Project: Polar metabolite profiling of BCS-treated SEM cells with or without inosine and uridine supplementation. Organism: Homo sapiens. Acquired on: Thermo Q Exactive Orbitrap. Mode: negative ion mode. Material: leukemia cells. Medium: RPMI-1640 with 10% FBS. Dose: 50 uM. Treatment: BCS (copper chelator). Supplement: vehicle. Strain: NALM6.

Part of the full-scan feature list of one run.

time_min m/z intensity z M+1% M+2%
11.30 216.910 3.3e5 - - -
11.30 118.943 3.1e5 - - -
11.30 390.982 3.0e5 - - -
11.30 303.036 2.6e5 - - -
11.30 302.966 2.6e5 - - -
11.30 261.073 1.8e5 - - -
11.30 391.020 1.0e5 - - -
11.30 336.074 9.7e4 - - -
11.30 494.928 7.9e4 - - -
11.30 124.005 7.5e4 - - -
11.30 252.915 6.6e4 - - -
11.30 113.001 5.9e4 - - -
11.30 227.022 5.5e4 - - -
11.30 397.043 4.7e4 - - -
11.30 101.061 4.7e4 - - -
11.32 272.041 6.4e5 1 12 -
11.32 217.036 5.5e5 1 13 -
11.32 138.972 3.9e5 - - -
11.32 392.036 3.5e5 - - -
11.32 98.956 1.6e5 - - -
11.32 276.987 9.0e4 - - -
11.32 512.094 7.5e4 - - -
11.32 99.020 7.3e4 - - -
11.32 600.972 5.8e4 - - -
11.32 405.068 5.7e4 - - -
11.34 350.041 7.6e4 - - -
11.34 421.042 5.7e4 - - -
11.34 212.974 5.2e4 - - -
11.34 210.042 5.1e4 - - -
11.34 405.047 4.8e4 - - -
11.34 111.029 4.2e4 - - -
11.36 186.005 1.3e6 1 8 -
11.36 142.016 5.7e5 - - -
11.36 513.090 2.3e5 - - -
11.36 111.021 8.1e4 - - -
11.36 336.859 5.6e4 - - -
11.36 363.068 5.2e4 - - -
11.38 390.036 6.7e5 - - -
11.38 362.084 1.1e5 - - -
11.38 170.995 9.3e4 - - -
